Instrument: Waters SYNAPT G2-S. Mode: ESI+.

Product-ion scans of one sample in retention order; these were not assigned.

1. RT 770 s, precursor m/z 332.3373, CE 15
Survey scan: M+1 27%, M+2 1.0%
- 332.3391 100
- 324.0476 12
- 315.2059 13
- 298.7809 16
- 280.3335 12
- 250.2348 12
- 241.2764 27
- 240.2743 15
- 230.1116 13
- 229.1694 13
- 221.0869 23
- 212.2414 12
- 203.1462 12
- 196.1757 34
- 193.0216 17
- 186.9392 29
- 180.1812 20
- 174.1379 14
- 173.7861 20
- 162.1177 15
- 157.0757 25
- 145.1535 38
- 129.0487 12
- 129.0075 23
- 122.9939 16
- 122.0858 12
- 119.0846 12
- 119.0409 13
- 117.0725 46
- 107.0616 27
- 103.0557 13
- 92.9745 14
- 91.0533 49
- 89.9044 16
- 78.0493 28
- 76.9905 16

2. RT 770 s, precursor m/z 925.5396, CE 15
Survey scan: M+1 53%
- 925.5385 100
- 911.7366 1
- 862.8878 2
- 810.7081 1
- 777.3720 2
- 757.9736 2
- 727.8640 1
- 717.7560 1
- 691.3286 1
- 665.5125 1
- 665.5002 2
- 658.3150 2
- 647.7325 2
- 647.2371 1
- 641.2476 1
- 627.5475 4
- 619.4309 2
- 587.5854 2
- 551.5115 2
- 465.6578 1
- 455.7742 1
- 351.2158 1
- 349.2107 1
- 343.2026 2
- 341.3125 5
- 328.2593 1
- 322.7885 1
- 320.2704 1
- 299.0003 14
- 264.2720 4
- 221.1621 1
- 203.1922 1
- 182.1185 1
- 101.9857 1
- 95.0887 2
- 78.0244 1

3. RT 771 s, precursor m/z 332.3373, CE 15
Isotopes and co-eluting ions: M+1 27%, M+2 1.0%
- 332.3364 100
- 330.1051 14
- 316.2718 33
- 248.1112 11
- 241.2797 30
- 240.2849 23
- 240.2715 34
- 227.2049 16
- 218.0883 13
- 216.1751 9
- 191.0939 10
- 174.0980 25
- 171.9207 9
- 150.1184 9
- 136.0940 11
- 121.0755 13
- 119.0921 9
- 119.0880 17
- 109.1049 8
- 92.0588 7
- 89.9605 10
- 79.0572 13

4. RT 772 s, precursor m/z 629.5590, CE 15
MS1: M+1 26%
- 629.5603 100
- 396.3272 1
- 395.3202 1
- 344.3290 2
- 343.3197 8
- 343.3004 1
- 342.3172 25
- 341.3130 21
- 339.2953 1
- 289.2600 1
- 269.2353 2
- 264.2755 2
- 218.0974 1
- 204.1882 2
- 203.1852 2
- 189.1688 1
- 163.1496 1
- 159.1222 3
- 158.1091 2
- 146.1100 2
- 145.1056 1
- 134.1075 2
- 133.1057 2
- 132.0952 1
- 131.0887 2
- 129.0746 2
- 119.0881 4
- 109.1044 1
- 107.0892 3
- 105.0728 5
- 95.0875 2
- 93.0721 2
- 91.0577 4
- 81.0719 4
- 79.0549 1
- 67.0556 1

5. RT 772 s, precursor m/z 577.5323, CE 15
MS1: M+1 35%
- 577.5321 100
- 571.0339 1
- 566.7769 1
- 543.3582 1
- 540.4697 1
- 531.4608 1
- 527.2762 1
- 492.7477 1
- 483.2891 1
- 457.0112 1
- 443.3456 1
- 399.2099 1
- 356.2734 1
- 341.1010 3
- 333.9531 1
- 311.0930 1
- 266.2652 1
- 264.2753 1
- 264.0705 3
- 264.0619 1
- 248.2493 1
- 247.2456 2
- 239.2440 1
- 239.2382 1
- 192.0472 3
- 182.1052 1
- 148.1161 1
- 137.1365 1
- 135.1198 3
- 121.1047 3
- 110.1063 1
- 97.1049 1
- 95.0892 3
- 93.0725 1
- 83.0889 1
- 81.0724 1

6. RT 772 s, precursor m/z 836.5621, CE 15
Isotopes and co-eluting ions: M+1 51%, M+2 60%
- 836.5548 11
- 821.3349 3
- 801.6624 3
- 784.9286 5
- 776.0781 8
- 730.8321 3
- 683.9733 3
- 680.1320 4
- 654.5728 30
- 653.6227 5
- 653.5620 48
- 653.4149 3
- 652.5500 71
- 652.5010 3
- 651.5490 100
- 650.5287 4
- 644.1326 3
- 639.9636 3
- 613.5222 3
- 577.5299 4
- 342.3116 3
- 341.3103 8
- 288.7572 3
- 273.1458 4
- 243.1240 3
- 210.1400 3
- 209.0052 6
- 208.0044 5
- 207.9989 6
- 183.1238 9
- 145.1022 3
- 129.0735 7
- 120.9691 3
- 117.0744 5
- 110.0235 4
- 101.0733 4

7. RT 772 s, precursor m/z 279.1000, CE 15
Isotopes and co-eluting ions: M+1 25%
- 279.1003 41
- 266.7516 2
- 265.9069 6
- 247.2092 5
- 235.1956 3
- 218.7542 5
- 202.0553 25
- 201.0498 100
- 199.0319 4
- 190.1272 6
- 184.9425 3
- 183.0425 26
- 179.0901 8
- 178.0826 5
- 173.0983 3
- 173.0579 33
- 171.0405 10
- 168.0857 3
- 157.1064 2
- 154.0825 3
- 152.0661 6
- 149.0272 3
- 146.9447 2
- 141.0728 6
- 136.0790 13
- 135.0965 7
- 133.1038 3
- 128.0659 4
- 122.0610 3
- 119.0900 5
- 115.0565 3
- 101.0411 4
- 95.0064 5
- 80.0515 10
- 77.0416 6
- 68.8828 2

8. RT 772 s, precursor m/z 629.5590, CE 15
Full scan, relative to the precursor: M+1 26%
- 629.5594 100
- 396.3261 2
- 343.3198 5
- 342.3164 27
- 341.3135 26
- 340.3017 1
- 270.2356 2
- 225.7621 1
- 203.1844 2
- 185.1367 1
- 161.1348 1
- 159.1203 2
- 146.1099 1
- 145.1036 1
- 143.0902 1
- 135.1230 1
- 134.1082 1
- 133.1046 3
- 131.0902 4
- 123.0834 2
- 121.1031 1
- 119.0894 3
- 117.0733 3
- 109.1038 3
- 107.0875 2
- 105.0736 4
- 96.0931 1
- 95.0899 2
- 95.0858 1
- 93.0723 3
- 92.0601 2
- 91.0574 6
- 81.0720 5
- 79.0562 4
- 69.0726 2
- 67.0564 1

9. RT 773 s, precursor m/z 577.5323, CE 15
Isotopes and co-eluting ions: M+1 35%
- 577.5323 100
- 526.4013 1
- 494.1536 1
- 462.3845 1
- 435.3335 1
- 357.2522 1
- 353.8410 1
- 341.1054 3
- 341.0962 1
- 324.0903 1
- 323.0890 1
- 264.2779 1
- 264.2713 1
- 264.0691 2
- 247.2511 2
- 210.0613 1
- 199.1750 1
- 192.0486 1
- 151.1562 1
- 149.1356 1
- 135.1213 3
- 131.0670 1
- 123.1208 1
- 121.1051 1
- 114.0406 1
- 109.1058 3
- 107.0897 2
- 97.1035 1
- 96.0912 1
- 95.0878 3
- 94.0738 1
- 85.1064 1
- 83.0516 1
- 81.0710 1
- 67.0566 2

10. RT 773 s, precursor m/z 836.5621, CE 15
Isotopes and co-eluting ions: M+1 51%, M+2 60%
- 836.5587 35
- 748.4977 3
- 680.9893 6
- 664.5085 4
- 656.1470 3
- 655.5721 3
- 654.5673 15
- 653.5634 78
- 652.5541 39
- 652.5260 3
- 651.5500 100
- 650.5381 8
- 630.5642 3
- 552.2884 4
- 549.5050 3
- 536.0883 4
- 522.2693 4
- 501.7191 3
- 491.3372 4
- 385.2861 4
- 354.3064 4
- 347.1249 3
- 342.3155 6
- 341.3090 6
- 294.8877 4
- 251.1881 3
- 208.0013 7
- 184.0808 3
- 182.0831 4
- 137.1389 3
- 131.0863 3
- 129.0744 3
- 119.0920 3
- 119.0880 3
- 117.0735 7
- 109.1042 3

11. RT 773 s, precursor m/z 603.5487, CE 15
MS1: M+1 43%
- 603.5482 100
- 548.4523 1
- 514.1194 1
- 501.9621 1
- 462.4607 1
- 410.9781 2
- 379.2517 1
- 326.2314 1
- 266.2186 1
- 264.2764 2
- 264.2706 1
- 263.2432 2
- 262.2592 1
- 222.2253 1
- 193.0496 1
- 189.1729 1
- 182.8359 1
- 179.1517 1
- 154.1419 2
- 147.1196 1
- 137.1378 2
- 133.1053 1
- 119.0891 1
- 109.1038 2
- 97.1041 2
- 95.0885 4
- 85.1025 1
- 81.0745 1
- 79.0563 1
- 71.0900 1
- 69.0719 1
- 67.0561 2
- 61.0366 1
- 56.0085 1
- 55.0213 1
- 53.0458 1

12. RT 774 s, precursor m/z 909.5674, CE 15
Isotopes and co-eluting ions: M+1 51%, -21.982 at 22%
- 909.5677 100
- 668.5427 1
- 652.5458 1
- 651.5453 2
- 651.5292 2
- 650.5352 9
- 650.5118 1
- 649.5305 20
- 629.5702 1
- 629.5551 1
- 628.5528 3
- 627.5504 8
- 443.2582 2
- 341.3138 6
- 312.3625 1
- 285.0329 1
- 284.0277 4
- 283.2267 1
- 283.0252 74
- 265.0146 2
- 234.8598 1
- 203.0574 5
- 133.1044 1
- 109.1046 1

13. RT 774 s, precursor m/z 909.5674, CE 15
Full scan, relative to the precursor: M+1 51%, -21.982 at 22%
- 909.5677 100
- 668.5388 2
- 667.5431 3
- 651.5490 2
- 651.5361 3
- 650.5349 12
- 649.5322 28
- 629.5710 1
- 629.5565 2
- 628.5563 2
- 628.5424 2
- 627.5512 6
- 627.5355 1
- 626.9617 1
- 605.3170 1
- 443.2595 1
- 395.3243 1
- 342.3144 2
- 341.3123 5
- 285.0332 1
- 284.0273 5
- 283.0258 89
- 265.0175 2
- 265.0112 2
- 203.0582 2
- 133.1050 1

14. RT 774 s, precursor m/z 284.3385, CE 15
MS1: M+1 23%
- 284.3383 100
- 278.2056 1
- 271.2463 1
- 265.2759 3
- 251.1535 2
- 230.2161 2
- 199.1490 1
- 182.1317 1
- 181.1055 1
- 161.0983 2
- 135.0851 2
- 131.0262 2
- 105.0732 2
- 79.9433 1
- 77.0400 2
- 54.9921 2
- 54.0649 2

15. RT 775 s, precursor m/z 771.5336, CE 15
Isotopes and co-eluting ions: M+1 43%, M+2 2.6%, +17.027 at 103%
- 771.5294 100
- 766.6549 2
- 755.4595 4
- 753.5074 4
- 744.3318 5
- 714.2084 4
- 711.3864 2
- 710.8391 3
- 693.5963 3
- 633.4662 3
- 599.5115 17
- 578.5404 16
- 578.5202 3
- 577.5320 29
- 575.0585 3
- 527.3815 5
- 519.0526 2
- 479.3932 3
- 479.3770 3
- 477.3787 2
- 469.3726 2
- 425.3271 3
- 400.3681 2
- 327.9431 4
- 299.2780 4
- 277.2277 3
- 227.1277 2
- 196.0066 3
- 195.0088 60
- 193.2042 2
- 176.9935 4
- 121.1057 2
- 109.1054 4
- 107.0873 5
- 105.0724 6
- 81.0706 5

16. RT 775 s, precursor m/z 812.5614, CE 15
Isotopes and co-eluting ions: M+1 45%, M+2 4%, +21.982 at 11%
- 812.5677 6
- 812.5504 2
- 630.5616 4
- 629.5589 9
- 629.5432 2
- 628.5602 15
- 628.5498 38
- 628.0292 1
- 627.5477 100
- 589.4370 1
- 508.3114 1
- 395.3239 2
- 374.2748 3
- 361.2765 2
- 342.3159 5
- 341.3123 30
- 269.2334 2
- 203.1862 2
- 184.0789 2
- 149.9229 2
- 119.0884 1
- 109.1043 1
- 105.0725 1
- 95.0873 2
- 93.0716 1
- 91.0565 2

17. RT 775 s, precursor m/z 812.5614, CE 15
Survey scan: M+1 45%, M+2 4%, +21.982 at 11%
- 812.5584 6
- 630.5686 2
- 629.5682 6
- 629.5510 7
- 628.5523 52
- 627.5481 100
- 374.2793 2
- 361.2807 2
- 354.3123 2
- 342.3144 5
- 341.3124 30
- 157.1044 1
- 109.1040 1
- 107.0891 1
- 105.0717 3
- 83.0868 1

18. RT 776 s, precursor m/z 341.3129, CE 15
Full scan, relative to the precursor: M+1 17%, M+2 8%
- 341.3158 25
- 323.2256 4
- 305.2139 5
- 303.9533 10
- 296.3081 8
- 286.1625 5
- 282.1931 12
- 274.0952 5
- 241.2417 13
- 240.2384 100
- 239.0753 4
- 234.0567 11
- 229.2002 4
- 226.2217 4
- 213.0895 4
- 210.1100 4
- 207.0539 6
- 194.0492 8
- 188.9808 4
- 183.1816 5
- 177.9106 10
- 165.1700 4
- 157.9256 3
- 147.0841 11
- 145.1052 4
- 142.0812 4
- 119.0900 7
- 118.0688 6
- 111.0265 4
- 98.0017 7
- 97.0662 13
- 96.0835 8
- 95.0895 5
- 94.0033 13
- 67.0573 12

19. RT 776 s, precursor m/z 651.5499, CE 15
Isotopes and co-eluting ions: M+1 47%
- 651.5476 100
- 646.9631 6
- 634.4731 6
- 629.6903 4
- 607.9346 5
- 599.2224 6
- 567.4417 6
- 559.3075 5
- 527.2861 4
- 514.4477 6
- 508.5911 6
- 507.5499 5
- 497.8132 6
- 495.4707 4
- 473.0964 9
- 457.6591 5
- 424.5197 6
- 387.2299 11
- 380.8709 5
- 377.4027 10
- 341.3112 10
- 329.9670 6
- 313.2149 4
- 298.0205 5
- 261.0118 5
- 252.8851 5
- 212.7573 6
- 183.1194 4
- 173.1356 10
- 172.0225 4
- 131.0904 9
- 127.0583 7
- 108.0822 4
- 105.0737 7
- 97.1026 8
- 61.0332 5

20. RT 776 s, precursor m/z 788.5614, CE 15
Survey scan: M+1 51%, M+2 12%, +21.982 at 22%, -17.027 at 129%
- 771.6655 3
- 765.5797 3
- 761.4827 3
- 691.4848 3
- 674.3832 4
- 658.0748 2
- 651.6556 2
- 606.5532 3
- 605.5570 20
- 604.5529 50
- 603.5474 100
- 603.5046 3
- 593.0460 3
- 572.3300 3
- 570.3413 2
- 551.9881 6
- 529.9885 4
- 529.5756 3
- 523.6738 2
- 493.4008 5
- 475.8649 3
- 470.2539 2
- 447.3001 6
- 425.2112 5
- 351.2808 4
- 319.2757 2
- 298.1677 3
- 273.8166 3
- 264.2678 3
- 263.2426 2
- 205.1387 3
- 171.1399 4
- 153.1307 3
- 149.1346 3
- 125.0984 3
- 81.0728 8

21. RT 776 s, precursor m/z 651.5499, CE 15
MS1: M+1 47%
- 651.5502 100
- 635.5062 2
- 612.3940 2
- 591.7753 2
- 574.4899 2
- 560.3683 2
- 518.0046 3
- 517.3595 5
- 465.3616 3
- 460.8788 5
- 429.5159 3
- 407.6807 7
- 377.2989 2
- 341.3144 2
- 312.2501 3
- 282.7255 3
- 229.0634 2
- 227.2060 4
- 209.1361 3
- 199.1489 3
- 171.1176 3
- 169.1040 4
- 159.1212 7
- 146.1045 3
- 145.1052 2
- 143.0895 3
- 131.0887 8
- 129.0737 10
- 123.1208 2
- 116.1130 4
- 113.9386 2
- 96.0927 2
- 95.0886 7
- 91.0585 3
- 81.0371 2
- 67.0567 2

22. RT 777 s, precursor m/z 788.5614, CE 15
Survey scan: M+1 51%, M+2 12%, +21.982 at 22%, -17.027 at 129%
- 788.5642 3
- 785.3203 2
- 783.2954 3
- 755.5874 2
- 735.0519 4
- 638.9290 2
- 635.5633 2
- 632.5186 4
- 615.5080 2
- 606.5586 2
- 605.5652 6
- 605.5524 6
- 605.3226 4
- 604.5531 36
- 603.5475 100
- 580.0819 2
- 579.5364 2
- 577.5377 2
- 559.5678 2
- 542.8793 4
- 493.3904 2
- 489.3257 2
- 482.4190 2
- 403.2302 2
- 395.2648 2
- 355.3128 4
- 341.3125 5
- 337.2838 2
- 323.2209 2
- 319.0406 3
- 299.2658 2
- 189.1701 2
- 184.0766 3
- 167.1442 3
- 125.1004 2
- 91.0563 2

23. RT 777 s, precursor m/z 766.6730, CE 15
- 766.6790 62
- 748.6020 17
- 738.8229 18
- 671.3768 27
- 641.5154 18
- 595.9851 17
- 578.5357 24
- 577.5328 59
- 577.5231 17
- 536.1149 14
- 532.3773 30
- 495.3968 21
- 494.4084 21
- 493.3985 100
- 491.1337 17
- 468.3900 23
- 467.3851 64
- 466.9047 15
- 465.6887 16
- 462.4325 14
- 459.2534 15
- 441.3186 15
- 416.9286 17
- 411.0006 16
- 371.8851 18
- 360.1213 35
- 359.2484 17
- 344.6576 15
- 264.2749 60
- 254.0523 14
- 249.1571 16
- 245.1354 15
- 154.9404 18
- 146.1232 20
- 119.8880 16
- 64.9100 17

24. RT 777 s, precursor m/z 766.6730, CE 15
- 766.6729 22
- 747.5754 16
- 700.5064 24
- 615.3599 9
- 578.5371 20
- 577.5417 21
- 577.5252 26
- 559.7838 10
- 551.5124 10
- 513.5977 15
- 513.3915 9
- 504.1715 11
- 494.4052 33
- 493.4126 22
- 493.3979 69
- 481.3306 11
- 468.3862 50
- 467.3842 100
- 461.3265 9
- 460.2598 9
- 454.2888 14
- 326.1858 10
- 271.1614 10
- 266.2574 11
- 265.2802 16
- 264.2800 28
- 264.2720 30
- 185.0859 9
- 172.1270 14
- 137.0993 15
- 134.0659 11
- 133.1043 13
- 125.1377 9
- 122.1310 9
- 109.1057 26
- 95.0876 16

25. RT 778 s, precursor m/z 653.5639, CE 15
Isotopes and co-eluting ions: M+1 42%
- 653.5630 100
- 641.6609 4
- 614.7474 5
- 580.2313 6
- 563.5307 8
- 511.4966 3
- 492.7207 5
- 467.4948 3
- 461.9070 3
- 450.4246 4
- 442.3062 3
- 378.9962 4
- 371.0773 10
- 366.8247 4
- 354.2672 3
- 348.9312 4
- 344.0996 4
- 311.3022 4
- 299.8544 6
- 294.2386 3
- 293.1002 3
- 286.0583 4
- 277.9925 4
- 273.1661 3
- 261.1339 3
- 252.1876 4
- 251.1224 4
- 227.0652 4
- 189.1068 3
- 145.1078 5
- 109.1051 4
- 99.0340 5
- 98.1056 3
- 93.0707 7
- 86.0980 4
- 81.0716 4

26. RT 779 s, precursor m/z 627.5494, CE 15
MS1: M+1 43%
- 627.5491 100
- 395.3245 2
- 343.3192 1
- 342.3164 11
- 341.3137 44
- 270.2359 1
- 269.2326 2
- 203.1852 3
- 185.1371 1
- 175.1547 1
- 173.1383 1
- 171.1214 1
- 159.1219 1
- 157.1068 1
- 147.1208 1
- 145.1051 2
- 143.0889 1
- 135.1200 1
- 133.1050 2
- 131.0888 2
- 129.0739 1
- 123.1211 1
- 121.1045 1
- 119.0888 4
- 117.0735 1
- 109.1041 2
- 107.0897 1
- 105.0721 3
- 95.0884 3
- 93.0722 1
- 92.0593 1
- 91.0568 5
- 81.0724 2
- 79.0562 1
- 69.0718 1
- 67.0558 1

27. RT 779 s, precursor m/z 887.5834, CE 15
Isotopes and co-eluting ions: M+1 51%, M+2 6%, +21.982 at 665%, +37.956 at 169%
- 887.5833 8
- 814.3813 2
- 717.4938 2
- 711.5679 3
- 629.7579 3
- 629.5571 5
- 628.5500 42
- 627.5504 100
- 604.5531 5
- 594.7251 2
- 592.5167 5
- 494.2082 2
- 395.3231 8
- 383.1468 4
- 361.2819 3
- 347.1414 3
- 344.2729 3
- 343.2701 9
- 342.3147 13
- 341.3149 39
- 335.0849 2
- 294.8728 3
- 293.3036 2
- 289.2630 2
- 287.2413 9
- 283.0272 8
- 270.2333 2
- 269.2365 4
- 269.2301 5
- 249.1951 3
- 227.1816 3
- 203.1863 4
- 189.1669 3
- 187.1535 3
- 185.1415 4
- 149.1357 2

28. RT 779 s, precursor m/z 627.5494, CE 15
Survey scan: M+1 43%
- 627.5497 100
- 395.3247 2
- 343.3191 1
- 343.2715 1
- 342.3173 11
- 341.3138 45
- 339.2969 1
- 287.2423 1
- 269.2325 3
- 204.1890 1
- 203.1842 3
- 201.1685 1
- 185.1353 1
- 173.1376 1
- 171.1220 1
- 161.1390 1
- 159.1217 1
- 157.1055 1
- 147.1215 1
- 145.1043 2
- 143.0894 1
- 133.1042 3
- 131.0894 2
- 129.0725 1
- 121.1036 1
- 119.0888 4
- 117.0731 1
- 109.1048 1
- 107.0880 1
- 105.0724 3
- 95.0882 3
- 93.0720 2
- 91.0573 5
- 81.0719 2
- 79.0562 1
- 67.0562 1

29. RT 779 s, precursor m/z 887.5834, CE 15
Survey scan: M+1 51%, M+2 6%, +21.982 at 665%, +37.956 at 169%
- 887.5928 12
- 887.5712 9
- 863.6776 3
- 861.4946 3
- 630.5650 5
- 629.5822 4
- 629.5611 14
- 629.5504 5
- 628.5544 53
- 627.5477 100
- 621.7341 3
- 606.4911 4
- 605.5540 4
- 579.2893 4
- 577.5230 5
- 564.6576 3
- 395.3288 7
- 388.2039 6
- 361.2868 4
- 343.2754 8
- 342.3159 10
- 341.3140 72
- 307.2539 4
- 293.2215 4
- 287.2464 4
- 287.2415 8
- 285.2816 3
- 283.0237 13
- 269.2333 24
- 245.2316 3
- 201.1671 5
- 187.1529 5
- 132.0941 3
- 123.1208 6
- 109.0319 3
- 98.9855 4

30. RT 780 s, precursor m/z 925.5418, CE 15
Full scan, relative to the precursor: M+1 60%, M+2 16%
- 925.5391 100
- 921.6965 2
- 911.6016 1
- 910.5627 3
- 909.5808 5
- 909.5630 2
- 906.7266 1
- 876.3832 1
- 858.5356 2
- 850.7487 1
- 813.5665 4
- 812.5519 1
- 797.4958 1
- 788.9814 2
- 774.9748 1
- 738.5793 1
- 697.5028 2
- 682.2559 1
- 667.5459 1
- 667.0366 2
- 665.5178 2
- 665.4930 2
- 652.7094 1
- 629.5666 1
- 627.5509 4
- 617.7096 1
- 613.1989 2
- 407.9984 1
- 401.4535 3
- 343.2000 1
- 341.3143 6
- 299.0062 4
- 298.9998 12
- 162.1893 1
- 122.0204 2
- 61.0217 1

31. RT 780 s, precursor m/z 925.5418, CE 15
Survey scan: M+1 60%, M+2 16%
- 925.5411 100
- 909.7396 1
- 905.3453 1
- 868.5081 1
- 858.1385 1
- 848.4360 1
- 835.1226 2
- 821.7917 1
- 781.4905 1
- 722.6625 2
- 719.6984 2
- 671.5098 1
- 667.5033 2
- 665.5168 1
- 665.4979 3
- 636.2722 1
- 627.5546 1
- 627.5463 4
- 627.5024 1
- 602.6013 1
- 598.9590 1
- 591.5118 2
- 591.4319 2
- 578.5417 2
- 565.2625 1
- 526.9110 3
- 459.2373 2
- 342.3186 2
- 341.3187 3
- 298.9987 7
- 283.0264 2
- 264.2754 3
- 203.1841 2
- 133.1008 1
- 111.1185 2
- 60.9942 2

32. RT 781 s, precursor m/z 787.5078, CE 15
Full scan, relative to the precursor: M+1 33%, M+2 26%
- 787.5035 28
- 781.9568 6
- 771.3271 4
- 740.7975 7
- 678.6157 5
- 663.0711 5
- 651.3092 4
- 648.0851 6
- 606.5626 5
- 605.5580 7
- 604.5523 47
- 603.5486 100
- 590.1326 7
- 584.9452 5
- 537.6885 7
- 537.6656 4
- 529.4211 4
- 509.9081 5
- 506.3796 10
- 485.6992 8
- 419.2831 4
- 364.2432 5
- 363.1540 6
- 352.2266 6
- 341.3188 5
- 337.2817 6
- 321.1400 4
- 264.2782 5
- 227.1105 6
- 210.9824 4
- 184.0805 4
- 176.0671 6
- 151.1140 4
- 127.1129 6
- 123.0860 8
- 95.0876 9

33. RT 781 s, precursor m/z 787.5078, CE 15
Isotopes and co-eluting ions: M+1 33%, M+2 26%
- 787.5121 26
- 777.8380 2
- 771.6484 3
- 684.6670 2
- 682.9641 3
- 670.8425 3
- 639.0233 4
- 636.7033 2
- 632.5750 2
- 605.5602 5
- 605.5429 4
- 604.5564 17
- 604.5463 18
- 604.2509 2
- 603.5488 100
- 603.4486 2
- 577.5273 3
- 526.3274 3
- 492.3370 2
- 375.2059 2
- 350.2773 3
- 339.2984 2
- 337.9153 4
- 271.8387 2
- 269.2724 3
- 210.9801 2
- 193.1686 3
- 184.0786 4
- 175.1546 3
- 138.1376 2
- 137.1353 4
- 121.1064 5
- 113.1365 2
- 104.8505 10
- 69.0717 3
- 50.0619 2

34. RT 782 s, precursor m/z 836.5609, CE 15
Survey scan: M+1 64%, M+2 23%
- 836.5486 7
- 815.3415 3
- 655.5800 5
- 654.5845 5
- 654.5627 27
- 653.5610 75
- 652.5536 55
- 651.5773 4
- 651.5482 100
- 651.5277 7
- 651.4642 2
- 650.5397 9
- 565.3748 3
- 509.3497 4
- 481.3823 3
- 458.7762 3
- 452.1477 3
- 450.8831 3
- 398.2805 3
- 388.9880 4
- 368.2760 3
- 354.3039 5
- 341.3110 19
- 313.2532 4
- 311.2506 4
- 299.7682 4
- 268.2757 3
- 266.9926 3
- 261.2263 3
- 252.1444 2
- 249.1725 5
- 244.1406 4
- 215.1801 3
- 208.0010 6
- 137.8332 5
- 131.0904 4

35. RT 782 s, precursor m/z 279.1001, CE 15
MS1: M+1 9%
- 279.1021 20
- 263.2187 3
- 231.9604 4
- 219.7954 5
- 209.1310 2
- 202.0535 11
- 202.0464 2
- 201.1492 4
- 201.0518 100
- 199.0368 2
- 184.0460 2
- 183.0399 11
- 173.0535 5
- 171.0369 4
- 170.0289 3
- 154.0807 3
- 149.1347 3
- 145.1047 5
- 141.0738 7
- 133.0226 3
- 129.0725 5
- 128.0647 2
- 109.1040 6
- 109.1008 2
- 104.8955 6
- 101.0641 2
- 95.0075 6
- 77.0407 6

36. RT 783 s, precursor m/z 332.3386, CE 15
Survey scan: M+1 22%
- 332.3411 32
- 326.3401 15
- 281.2708 19
- 272.1357 19
- 264.8635 12
- 240.2795 72
- 240.2722 99
- 221.1882 15
- 215.1338 67
- 209.1351 25
- 205.2051 22
- 202.0681 25
- 199.9208 35
- 197.0833 18
- 193.1137 25
- 176.8403 12
- 123.8909 18
- 119.0886 100
- 106.0735 16
- 93.0720 17
- 92.1189 30
- 91.0543 18
- 81.0725 20

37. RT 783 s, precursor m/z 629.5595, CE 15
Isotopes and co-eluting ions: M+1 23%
- 629.5604 100
- 396.3265 2
- 345.2827 1
- 343.3184 6
- 342.7179 1
- 342.3172 26
- 341.3128 24
- 340.2979 1
- 289.2586 1
- 269.2280 1
- 227.1804 1
- 204.1867 1
- 203.1813 1
- 200.1567 1
- 187.1572 1
- 145.1056 3
- 143.0883 1
- 135.1205 2
- 134.1087 1
- 133.1046 2
- 131.0882 3
- 129.0714 2
- 121.1053 2
- 120.0913 1
- 119.0877 2
- 117.0737 2
- 109.1028 1
- 107.0898 1
- 105.0731 2
- 95.0884 4
- 94.0743 1
- 93.0726 2
- 91.0577 3
- 81.0721 2
- 79.0571 3
- 67.0564 2

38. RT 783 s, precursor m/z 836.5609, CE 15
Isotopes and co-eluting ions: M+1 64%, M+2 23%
- 836.5623 12
- 804.5442 2
- 779.7231 4
- 748.5162 2
- 714.3253 6
- 654.7011 2
- 654.5739 13
- 654.5602 13
- 653.5655 51
- 653.3232 2
- 652.5717 2
- 652.5495 37
- 651.5482 100
- 650.5337 4
- 647.4595 2
- 526.3279 2
- 504.1886 2
- 500.1959 2
- 493.3954 2
- 481.7198 2
- 398.2803 4
- 389.3493 2
- 354.3000 2
- 344.8669 3
- 341.3159 10
- 312.0960 2
- 304.1585 2
- 295.2519 2
- 234.0420 2
- 229.1658 2
- 229.1474 2
- 208.0017 6
- 185.8899 2
- 120.9697 3
- 119.0898 5
- 91.0544 2

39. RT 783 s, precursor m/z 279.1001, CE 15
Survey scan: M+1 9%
- 279.0975 29
- 265.1068 4
- 249.9046 5
- 242.1435 4
- 236.8722 16
- 235.0942 4
- 230.1203 4
- 219.0639 7
- 207.1549 3
- 202.0546 17
- 201.0532 100
- 185.0544 5
- 183.0418 10
- 181.0528 8
- 180.1447 4
- 176.1105 3
- 173.0639 7
- 173.0570 9
- 172.0436 4
- 171.0372 8
- 155.0862 3
- 153.0744 5
- 152.0665 14
- 134.0759 4
- 133.0801 5
- 130.0673 4
- 128.0680 2
- 123.0021 3
- 105.0712 7
- 102.0499 5
- 77.0412 3
- 77.0367 3

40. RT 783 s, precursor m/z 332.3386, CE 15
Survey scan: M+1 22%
- 332.3428 100
- 332.3348 30
- 305.1809 9
- 303.1815 7
- 276.1036 10
- 265.1068 13
- 240.2763 15
- 240.2703 19
- 167.0768 10
- 133.1046 9
- 121.1029 26
- 119.0890 47
- 105.0735 9
- 95.0877 33
- 67.0564 15
